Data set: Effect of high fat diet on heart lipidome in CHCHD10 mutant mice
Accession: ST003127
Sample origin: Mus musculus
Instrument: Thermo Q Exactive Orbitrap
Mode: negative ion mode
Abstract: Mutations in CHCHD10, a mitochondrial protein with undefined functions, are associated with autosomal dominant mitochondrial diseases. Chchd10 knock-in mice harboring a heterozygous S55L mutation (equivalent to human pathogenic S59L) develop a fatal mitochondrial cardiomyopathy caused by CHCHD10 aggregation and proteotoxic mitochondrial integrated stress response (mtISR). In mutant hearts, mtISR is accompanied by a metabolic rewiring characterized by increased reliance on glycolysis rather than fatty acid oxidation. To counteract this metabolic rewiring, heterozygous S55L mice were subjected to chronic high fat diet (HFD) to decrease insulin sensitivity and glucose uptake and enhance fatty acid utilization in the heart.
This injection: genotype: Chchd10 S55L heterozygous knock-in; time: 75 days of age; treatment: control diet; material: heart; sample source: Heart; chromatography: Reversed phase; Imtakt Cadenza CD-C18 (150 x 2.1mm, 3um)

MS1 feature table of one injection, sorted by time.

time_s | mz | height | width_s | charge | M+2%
424 | 520.2586 | 5.8e4 | 8 | - | -
424 | 546.2609 | 5.8e4 | 8 | - | -
424 | 615.2659 | 5.1e4 | 8 | 1 | -
424 | 614.2482 | 4.8e4 | 7 | - | -
427 | 309.2802 | 4.7e4 | 8 | - | -
428 | 492.3100 | 6.4e4 | 10 | 1 | -
430 | 271.2282 | 1.7e5 | 10 | 1 | -
430 | 704.3380 | 7.4e4 | 12 | 1 | -
432 | 636.3505 | 2.2e5 | 12 | 1 | -
432 | 585.3526 | 1.2e5 | 12 | 1 | -
432 | 558.3342 | 5.8e4 | 11 | - | -
432 | 508.3412 | 5.6e4 | 12 | 1 | -
433 | 464.3159 | 1.4e5 | 9 | 1 | -
434 | 550.3176 | 1.9e5 | 9 | 1 | -
434 | 523.2983 | 7.6e4 | 9 | - | -
437 | 594.3788 | 1.4e5 | 9 | 1 | 7
437 | 613.3369 | 1.1e5 | 9 | 1 | 11
440 | 626.3487 | 1.3e5 | 11 | 1 | 9
446 | 654.3440 | 1.7e5 | 15 | - | -
446 | 549.3131 | 1.6e5 | 10 | - | -
446 | 782.2791 | 1.0e5 | 16 | - | -
446 | 789.3155 | 9.4e4 | 5 | - | -
446 | 840.3130 | 9.3e4 | 3 | - | -
446 | 450.2994 | 8.6e4 | 8 | - | -
446 | 755.2971 | 7.6e4 | 9 | - | -
446 | 711.2962 | 6.9e4 | 3 | - | -
446 | 670.3303 | 6.0e4 | 5 | - | -
447 | 720.3109 | 2.9e5 | 14 | - | -
447 | 576.3324 | 2.0e5 | 8 | 1 | -
447 | 1244.6854 | 1.7e5 | 12 | - | -
447 | 1166.6707 | 1.1e5 | 5 | - | -
447 | 365.2306 | 8.3e4 | 6 | - | -
449 | 652.3235 | 5.9e5 | 12 | - | -
449 | 698.3201 | 4.8e5 | 13 | - | -
449 | 638.3551 | 3.3e5 | 12 | 1 | -
449 | 1176.6999 | 3.1e5 | 10 | - | -
449 | 1143.6949 | 2.4e5 | 9 | 1 | -
449 | 1149.6850 | 1.9e5 | 10 | 1 | 63
449 | 1211.6821 | 1.1e5 | 10 | - | -
449 | 1289.6677 | 1.1e5 | 12 | - | -
449 | 1243.6706 | 1.1e5 | 8 | - | -
449 | 568.7273 | 9.9e4 | 8 | - | -
449 | 705.3100 | 8.7e4 | 16 | - | -
450 | 1108.7156 | 6.1e5 | 10 | 1 | 26
450 | 1081.6966 | 4.2e5 | 8 | 1 | 40
450 | 612.3882 | 1.6e5 | 10 | 1 | -
450 | 1190.6420 | 1.5e5 | 7 | 1 | -
450 | 682.3419 | 1.4e5 | 13 | - | -
450 | 568.0072 | 1.3e5 | 12 | - | -
450 | 1295.6862 | 1.3e5 | 10 | 1 | -
450 | 1217.6701 | 1.2e5 | 9 | - | -
450 | 706.3423 | 9.5e4 | 10 | - | -
451 | 1227.7000 | 4.3e5 | 12 | 1 | -
451 | 716.2921 | 2.9e5 | 12 | 1 | 38
451 | 612.3515 | 2.1e5 | 7 | - | -
451 | 834.2948 | 1.3e5 | 16 | - | -
451 | 709.4406 | 1.3e5 | 9 | 1 | -
451 | 513.3376 | 9.1e4 | 8 | - | -
451 | 669.3143 | 7.7e4 | 14 | - | -
451 | 668.2868 | 7.7e4 | 10 | - | -
452 | 766.3078 | 2.2e5 | 15 | - | -
452 | 1175.6851 | 2.1e5 | 9 | - | -
452 | 1221.6837 | 1.9e5 | 8 | 1 | -
452 | 1177.7031 | 1.9e5 | 10 | 1 | -
452 | 271.2278 | 1.6e5 | 8 | - | -
452 | 1245.6881 | 1.2e5 | 9 | - | -
452 | 568.7096 | 1.0e5 | 8 | - | -
452 | 781.2727 | 1.0e5 | 14 | - | -
452 | 283.2639 | 9.4e4 | 12 | - | -
452 | 1290.6735 | 8.1e4 | 9 | - | -
452 | 738.2758 | 8.0e4 | 14 | - | -
452 | 1234.6557 | 7.6e4 | 14 | - | -
452 | 1004.6759 | 7.2e4 | 6 | - | -
453 | 621.3365 | 3.4e5 | 13 | 1 | -
453 | 626.3203 | 3.4e5 | 15 | 1 | 43
453 | 688.3208 | 2.8e5 | 15 | 1 | -
453 | 772.3239 | 2.4e5 | 16 | 1 | -
453 | 713.2847 | 2.2e5 | 13 | 1 | -
453 | 694.3076 | 1.3e5 | 16 | - | -
453 | 611.3679 | 7.4e4 | 12 | - | -
453 | 642.2958 | 6.8e4 | 14 | - | -
453 | 1193.6933 | 6.7e4 | 13 | - | -
453 | 784.2807 | 6.2e4 | 5 | - | -
453 | 834.5313 | 5.9e4 | 6 | - | -
454 | 653.3414 | 4.9e5 | 15 | - | -
454 | 699.3241 | 1.6e5 | 14 | - | -
454 | 662.3646 | 1.3e5 | 9 | 1 | -
454 | 756.3073 | 1.1e5 | 15 | - | -
454 | 1117.7413 | 1.1e5 | 7 | 1 | -
454 | 788.2982 | 9.5e4 | 18 | - | -
454 | 736.2774 | 5.8e4 | 13 | - | -
454 | 737.3026 | 5.5e4 | 15 | - | -
454 | 669.4090 | 5.5e4 | 13 | - | -
454 | 656.3774 | 5.1e4 | 12 | - | -
454 | 719.2909 | 4.5e4 | 3 | - | -
456 | 721.3279 | 1.7e5 | 19 | 1 | -
456 | 789.3147 | 1.0e5 | 8 | 1 | -
456 | 767.3122 | 8.2e4 | 15 | - | -
456 | 506.3248 | 7.9e4 | 9 | - | -
456 | 534.3569 | 4.9e4 | 5 | - | -
457 | 647.3498 | 2.0e5 | 13 | 1 | -
457 | 643.3116 | 7.4e4 | 7 | - | -
457 | 670.3307 | 6.4e4 | 7 | - | -
457 | 840.3120 | 6.2e4 | 9 | 1 | -
457 | 696.3053 | 5.3e4 | 16 | - | -
457 | 762.2960 | 4.6e4 | 19 | - | -
458 | 557.1085 | 5.8e5 | 9 | 1 | 18
458 | 513.0638 | 1.3e5 | 9 | 1 | -
458 | 711.2982 | 5.3e4 | 7 | - | -
459 | 620.1044 | 4.5e5 | 8 | 1 | 15
459 | 603.1139 | 1.4e5 | 9 | 1 | 29
459 | 593.0849 | 1.0e5 | 8 | 1 | 51
459 | 671.1017 | 6.4e4 | 7 | 1 | -
460 | 450.2994 | 1.3e5 | 9 | 1 | -
464 | 575.3292 | 8.6e4 | 8 | - | -
465 | 602.3485 | 2.6e5 | 9 | 1 | -
466 | 633.2767 | 2.5e5 | 14 | - | -
466 | 752.2596 | 1.1e5 | 13 | - | -
466 | 674.2427 | 7.4e4 | 7 | - | -
466 | 695.2450 | 6.0e4 | 13 | - | -
466 | 692.4512 | 5.1e4 | 7 | - | -
466 | 717.2366 | 4.6e4 | 14 | - | -
466 | 438.3180 | 4.6e4 | 9 | - | -
466 | 762.2131 | 4.5e4 | 12 | - | -
467 | 984.1514 | 1.0e5 | 7 | - | -
467 | 594.2902 | 8.4e4 | 12 | - | -
467 | 1067.5702 | 8.4e4 | 9 | - | -
467 | 685.2452 | 7.0e4 | 8 | - | -
467 | 648.2231 | 6.8e4 | 12 | - | -
467 | 570.2790 | 6.5e4 | 9 | - | -
467 | 554.2422 | 6.3e4 | 8 | - | -
467 | 248.9215 | 5.4e4 | 9 | - | -
467 | 1135.5572 | 4.5e4 | 9 | - | -
469 | 578.2870 | 5.6e5 | 9 | 1 | -
469 | 610.2674 | 5.4e5 | 9 | 1 | 4
469 | 1068.5845 | 3.3e5 | 9 | 1 | 17
469 | 600.2689 | 2.9e5 | 13 | 1 | 6
469 | 1464.9243 | 2.9e5 | 7 | - | -
469 | 621.2372 | 2.4e5 | 8 | 1 | -
469 | 231.9315 | 2.2e5 | 14 | - | -
469 | 580.2346 | 2.1e5 | 9 | 1 | 42
469 | 1486.9055 | 1.8e5 | 7 | 1 | 42
469 | 746.2431 | 1.5e5 | 9 | - | -
469 | 283.2635 | 1.5e5 | 9 | 1 | -
469 | 543.3049 | 1.2e5 | 8 | - | -
469 | 1045.5782 | 1.1e5 | 8 | - | -
469 | 700.2462 | 1.1e5 | 13 | - | -
469 | 1113.5667 | 1.0e5 | 5 | 1 | -
469 | 1046.5994 | 1.0e5 | 9 | 1 | -
469 | 1071.6603 | 9.7e4 | 11 | 1 | -
469 | 1103.5663 | 9.2e4 | 11 | 1 | -
469 | 1041.5672 | 8.6e4 | 9 | 1 | -
469 | 1136.5671 | 8.5e4 | 9 | - | -
469 | 627.2580 | 8.3e4 | 12 | 1 | -
469 | 1084.5570 | 7.3e4 | 8 | - | -
469 | 1063.5505 | 6.7e4 | 5 | - | -
469 | 667.3942 | 6.5e4 | 9 | - | -
469 | 1060.6058 | 6.5e4 | 6 | - | -
469 | 689.3766 | 6.4e4 | 12 | - | -
469 | 1059.6012 | 6.1e4 | 7 | - | -
469 | 662.2772 | 6.1e4 | 9 | - | -
469 | 1082.5280 | 5.8e4 | 7 | - | -
469 | 828.3568 | 5.2e4 | 6 | - | -
469 | 647.2261 | 4.8e4 | 9 | - | -
470 | 1051.5957 | 4.6e5 | 8 | 1 | 12
470 | 564.2697 | 4.4e5 | 9 | - | -
470 | 538.2680 | 4.2e5 | 13 | 1 | 33
470 | 684.2723 | 3.3e5 | 12 | 1 | 7
470 | 1003.6736 | 3.1e5 | 9 | 1 | 22
470 | 632.2584 | 2.3e5 | 12 | - | -
470 | 999.5824 | 1.9e5 | 9 | 1 | 27
470 | 1442.9421 | 1.8e5 | 6 | 1 | -
470 | 625.2300 | 1.6e5 | 8 | 1 | -
470 | 581.2610 | 1.5e5 | 13 | - | -
470 | 1081.5852 | 1.5e5 | 9 | 1 | -
470 | 605.1741 | 1.3e5 | 7 | 1 | 68
470 | 1014.5383 | 1.3e5 | 6 | 1 | -
470 | 628.2399 | 1.1e5 | 12 | 1 | 50
470 | 544.2800 | 1.1e5 | 8 | - | -
470 | 634.2786 | 8.5e4 | 9 | - | -
470 | 480.5886 | 8.5e4 | 9 | - | -
470 | 650.2229 | 7.8e4 | 12 | - | -
470 | 696.2273 | 7.8e4 | 8 | - | -
470 | 672.3361 | 6.9e4 | 7 | - | -
470 | 806.5012 | 6.0e4 | 7 | - | -
471 | 678.2552 | 2.5e5 | 12 | 1 | -
471 | 606.2557 | 1.5e5 | 13 | 1 | 38
471 | 693.2196 | 1.1e5 | 12 | 1 | -
471 | 649.2489 | 8.9e4 | 11 | - | -
471 | 761.2080 | 6.7e4 | 9 | - | -
471 | 768.2329 | 6.0e4 | 15 | - | -
471 | 1065.9952 | 5.3e4 | 12 | - | -
471 | 1481.8963 | 4.7e4 | 5 | - | -
472 | 668.2555 | 1.3e5 | 13 | - | -
472 | 1119.5851 | 1.2e5 | 9 | 1 | -
472 | 769.2489 | 5.8e4 | 12 | - | -
472 | 610.3730 | 4.6e4 | 7 | - | -
473 | 701.2630 | 9.9e4 | 15 | - | -
473 | 574.3128 | 9.3e4 | 8 | 1 | -
473 | 650.2664 | 7.3e4 | 8 | - | -
473 | 987.6425 | 6.6e4 | 7 | 1 | -
473 | 650.9497 | 4.6e4 | 17 | - | -
474 | 514.1665 | 8.0e4 | 7 | 1 | -
478 | 327.2332 | 6.2e5 | 10 | 1 | 3
478 | 446.1327 | 4.5e4 | 5 | 1 | -
482 | 582.3786 | 2.5e5 | 11 | 1 | 6
482 | 627.3523 | 6.5e4 | 11 | - | -
484 | 623.3513 | 1.0e5 | 12 | 1 | -
484 | 552.3681 | 5.7e4 | 10 | 1 | -
487 | 649.3673 | 3.4e5 | 12 | - | -
495 | 576.3337 | 9.5e4 | 12 | 1 | -
497 | 718.3547 | 6.6e4 | 10 | 1 | -
498 | 650.3675 | 1.9e5 | 11 | 1 | 8
498 | 599.3688 | 1.0e5 | 10 | 1 | -
498 | 722.4631 | 5.2e4 | 12 | 1 | -
498 | 572.3501 | 5.0e4 | 10 | 1 | 35
499 | 554.3837 | 7.8e4 | 11 | 1 | -
499 | 500.2087 | 5.0e4 | 10 | 1 | -
503 | 602.3493 | 2.2e5 | 10 | 1 | 6
503 | 575.3301 | 7.6e4 | 10 | - | -
504 | 946.3511 | 2.7e5 | 10 | 1 | 20
504 | 494.3261 | 1.3e5 | 11 | 1 | 6
504 | 451.1643 | 1.2e5 | 10 | 1 | 46
504 | 490.1670 | 9.4e4 | 9 | 1 | -
504 | 433.1913 | 5.3e4 | 9 | 1 | -
504 | 464.0751 | 5.2e4 | 7 | 1 | 76
504 | 388.2114 | 4.7e4 | 10 | 1 | -
505 | 929.3613 | 9.5e4 | 9 | 1 | 20
505 | 919.3324 | 5.4e4 | 11 | 1 | 56
505 | 519.1513 | 5.1e4 | 10 | 1 | 34
505 | 558.1544 | 5.1e4 | 9 | 1 | -
505 | 494.1616 | 4.5e4 | 9 | 1 | -
510 | 668.2790 | 6.0e4 | 10 | 1 | -
511 | 532.3029 | 3.4e5 | 10 | 1 | 5
511 | 600.2908 | 1.4e5 | 10 | 1 | -
511 | 549.2935 | 1.4e5 | 10 | 1 | -
511 | 522.2739 | 5.0e4 | 10 | 1 | 34
515 | 490.3312 | 4.8e4 | 10 | 1 | -
519 | 776.1278 | 6.1e4 | 8 | 1 | 26
520 | 494.3262 | 5.9e5 | 10 | 1 | 5
520 | 562.3136 | 8.8e4 | 10 | 1 | -
520 | 971.5076 | 6.5e4 | 10 | 1 | 21
524 | 466.3313 | 9.3e4 | 10 | 1 | -
526 | 312.1727 | 6.6e4 | 58 | - | -
526 | 427.1641 | 6.0e4 | 10 | 1 | 36
526 | 265.1484 | 5.9e4 | 11 | 1 | -
526 | 650.9508 | 5.6e4 | 12 | 1 | 34
526 | 363.2105 | 5.5e4 | 10 | - | -
526 | 364.2115 | 5.4e4 | 11 | 1 | -
526 | 634.8825 | 5.0e4 | 11 | 1 | 26
526 | 294.1794 | 5.0e4 | 11 | - | -
526 | 440.0752 | 4.7e4 | 10 | 1 | 101
527 | 379.1583 | 1.6e5 | 11 | 1 | -
527 | 297.1534 | 1.2e5 | 17 | - | -
527 | 466.1671 | 1.0e5 | 10 | 1 | -
527 | 481.3334 | 1.0e5 | 11 | 1 | -
527 | 398.1327 | 9.1e4 | 11 | 1 | 39
527 | 457.1140 | 8.0e4 | 7 | 1 | 34
527 | 534.1547 | 7.8e4 | 10 | 1 | -
527 | 454.1144 | 5.9e4 | 7 | - | -
527 | 236.1058 | 5.8e4 | 14 | 1 | -
527 | 529.3729 | 5.7e4 | 10 | 1 | -
527 | 797.1145 | 5.1e4 | 7 | - | -
527 | 473.2834 | 5.1e4 | 12 | 1 | -
527 | 221.1550 | 4.9e4 | 14 | - | -
527 | 455.1132 | 4.9e4 | 7 | - | -
529 | 279.2333 | 3.1e5 | 11 | 1 | -
530 | 551.3301 | 1.2e5 | 10 | 1 | 37
530 | 515.3551 | 8.4e4 | 11 | 1 | -
530 | 995.1946 | 5.4e4 | 7 | 1 | -
531 | 578.3492 | 3.0e5 | 11 | 1 | -
531 | 299.2596 | 1.0e5 | 11 | 1 | -
531 | 561.3591 | 7.0e4 | 7 | 1 | -
531 | 1012.1847 | 4.8e4 | 9 | 1 | 17
532 | 596.3947 | 1.5e5 | 11 | 1 | 8
537 | 825.1098 | 1.6e5 | 11 | 1 | 26
537 | 799.1112 | 4.8e4 | 9 | 1 | 21
539 | 604.3653 | 4.7e5 | 10 | 1 | 6
539 | 577.3461 | 1.8e5 | 10 | - | -
539 | 842.0997 | 1.7e5 | 9 | 1 | 28
539 | 587.3750 | 1.1e5 | 10 | 1 | -
539 | 541.3692 | 7.7e4 | 10 | 1 | -
541 | 325.2754 | 5.1e4 | 11 | 1 | -
549 | 329.2492 | 1.1e5 | 10 | 1 | -
550 | 622.4099 | 5.5e4 | 11 | 1 | -
551 | 664.3821 | 1.9e5 | 10 | 1 | 7
551 | 613.3846 | 1.1e5 | 11 | 1 | 7
551 | 732.3699 | 7.1e4 | 11 | 1 | -
551 | 586.3658 | 4.9e4 | 12 | - | -
552 | 681.3736 | 4.6e4 | 12 | 1 | -
554 | 945.4892 | 2.4e5 | 11 | 1 | 17
554 | 1013.4771 | 5.9e4 | 12 | 1 | 18
557 | 630.3803 | 7.2e4 | 10 | 1 | -
558 | 550.2829 | 4.8e5 | 9 | 1 | 4
558 | 533.2924 | 4.7e5 | 9 | 1 | 4
558 | 601.2803 | 1.5e5 | 9 | 1 | -
558 | 508.3413 | 6.9e4 | 11 | 1 | -
558 | 595.2632 | 5.0e4 | 9 | 1 | -
558 | 549.2667 | 4.7e4 | 9 | - | -
560 | 523.2634 | 6.8e4 | 10 | 1 | 44
560 | 669.2678 | 6.6e4 | 9 | 1 | -
560 | 618.2720 | 4.7e4 | 9 | 1 | -
571 | 945.4897 | 1.6e5 | 11 | 1 | -
576 | 736.5210 | 5.6e5 | 10 | 1 | 14
576 | 508.3416 | 4.2e5 | 10 | 1 | 6
576 | 576.3297 | 7.5e4 | 10 | 1 | -
576 | 804.5087 | 5.7e4 | 10 | 1 | 15
582 | 949.5238 | 1.7e5 | 11 | 1 | 22
586 | 677.3986 | 8.9e4 | 15 | 1 | -
589 | 467.3208 | 1.6e5 | 10 | 1 | 4
589 | 651.3830 | 5.8e4 | 11 | 1 | -
590 | 945.4899 | 1.7e5 | 13 | 1 | 23
592 | 479.3210 | 6.3e4 | 10 | 1 | 5
610 | 630.3809 | 5.8e4 | 11 | 1 | -
611 | 442.1673 | 5.0e4 | 10 | 1 | -
613 | 355.1590 | 9.8e4 | 10 | 1 | -
613 | 374.1328 | 5.5e4 | 11 | 1 | 34
613 | 1023.2261 | 5.3e4 | 9 | 1 | -
613 | 510.1547 | 5.1e4 | 10 | 1 | -
614 | 255.2334 | 8.5e4 | 14 | 1 | -
621 | 818.5579 | 5.7e4 | 11 | 1 | -
622 | 381.1745 | 1.3e5 | 10 | 1 | -
622 | 400.1483 | 9.3e4 | 11 | 1 | 27
622 | 459.1297 | 8.5e4 | 10 | 1 | 35
622 | 536.1704 | 7.0e4 | 12 | 1 | -
622 | 236.1058 | 5.8e4 | 26 | - | -
622 | 442.0910 | 5.2e4 | 10 | 1 | 86
622 | 366.2269 | 5.1e4 | 12 | - | -
622 | 453.1310 | 4.9e4 | 10 | 1 | 58
622 | 634.8826 | 4.7e4 | 25 | 1 | 36
622 | 429.1798 | 4.7e4 | 11 | 1 | 41
624 | 468.1828 | 8.5e4 | 10 | 1 | -
624 | 423.3277 | 6.1e4 | 26 | - | -
624 | 365.2257 | 5.9e4 | 10 | - | -
624 | 457.1289 | 5.7e4 | 10 | - | -
624 | 456.1302 | 5.2e4 | 10 | - | -
624 | 265.1484 | 5.1e4 | 25 | 1 | -
624 | 650.9506 | 5.0e4 | 26 | 1 | 38
624 | 221.1550 | 4.9e4 | 26 | - | -
624 | 473.2835 | 4.8e4 | 25 | 1 | -
625 | 242.9438 | 4.8e4 | 369 | - | -
626 | 281.2490 | 2.5e5 | 12 | 1 | -
630 | 492.3469 | 1.5e5 | 11 | 1 | -
631 | 925.5237 | 5.7e5 | 12 | 1 | 16
631 | 947.5056 | 1.5e5 | 12 | 1 | -
641 | 865.5050 | 1.3e5 | 11 | 1 | 21
653 | 606.3810 | 1.4e5 | 11 | 1 | 12
653 | 579.3615 | 4.5e4 | 10 | 1 | 37
655 | 632.3966 | 2.2e5 | 11 | 1 | 8
656 | 767.4888 | 2.5e5 | 11 | 1 | 12
656 | 605.3777 | 8.9e4 | 11 | - | -
656 | 615.4064 | 5.4e4 | 11 | 1 | -
661 | 791.4891 | 5.8e4 | 11 | 1 | 15
665 | 951.5394 | 5.9e4 | 16 | 1 | 16
667 | 841.5048 | 1.9e5 | 11 | 1 | 15
675 | 624.4261 | 8.8e4 | 11 | 1 | 11
676 | 605.4074 | 2.4e5 | 11 | 1 | 9
676 | 867.5209 | 4.9e4 | 10 | 1 | 18
677 | 590.4474 | 6.1e4 | 11 | 1 | -
687 | 817.5044 | 6.3e5 | 12 | 1 | 14
688 | 585.4358 | 1.8e5 | 34 | 1 | 11
688 | 885.4915 | 8.4e4 | 11 | 1 | 14
690 | 793.5043 | 5.6e4 | 12 | 1 | 15
691 | 764.5519 | 3.4e5 | 10 | 1 | 14
691 | 945.4895 | 3.3e5 | 12 | 1 | 16
691 | 1013.4776 | 9.3e4 | 11 | 1 | 14
691 | 1030.4672 | 5.7e4 | 12 | 1 | 21
697 | 602.4474 | 1.0e5 | 13 | 1 | -
710 | 743.4887 | 5.1e5 | 11 | 1 | 11
710 | 811.4765 | 7.4e4 | 11 | 1 | 12
712 | 899.5316 | 8.7e4 | 11 | 1 | 20
717 | 793.5043 | 3.4e5 | 11 | 1 | 16
717 | 776.5002 | 4.9e4 | 10 | 1 | 31
718 | 867.5201 | 2.5e5 | 11 | 1 | 19
718 | 927.5393 | 1.4e5 | 20 | 1 | 20
718 | 876.4816 | 1.3e5 | 12 | 1 | 30
718 | 944.4695 | 5.7e4 | 11 | 1 | 31
719 | 939.4798 | 5.8e4 | 12 | 1 | 20
721 | 843.5202 | 6.2e4 | 12 | 1 | 17
722 | 604.4628 | 4.7e5 | 11 | 1 | 7
722 | 949.5230 | 1.9e5 | 12 | 1 | 18
722 | 881.5202 | 1.1e5 | 21 | 1 | 15
724 | 829.4907 | 4.8e4 | 9 | - | -
726 | 819.5207 | 6.5e4 | 12 | 1 | 17
732 | 880.5158 | 9.0e4 | 16 | - | -
736 | 905.5212 | 9.9e4 | 12 | 1 | 18
738 | 973.4668 | 5.9e4 | 11 | 1 | 17
739 | 837.4915 | 4.2e5 | 11 | 1 | 14
739 | 854.4796 | 2.0e5 | 10 | - | -
739 | 905.4793 | 1.3e5 | 12 | 1 | 16
739 | 827.4632 | 7.8e4 | 10 | 1 | 34
739 | 922.4693 | 6.1e4 | 12 | 1 | -
739 | 899.4618 | 5.4e4 | 10 | 1 | 16
740 | 616.4627 | 5.5e4 | 13 | 1 | -
745 | 846.5887 | 5.8e4 | 11 | 1 | -
748 | 843.5199 | 1.9e5 | 11 | 1 | 15
749 | 574.4520 | 1.3e5 | 11 | 1 | -
752 | 626.5126 | 4.7e4 | 11 | 1 | -
754 | 852.4814 | 1.9e5 | 15 | 1 | -
754 | 920.4694 | 9.8e4 | 13 | 1 | -
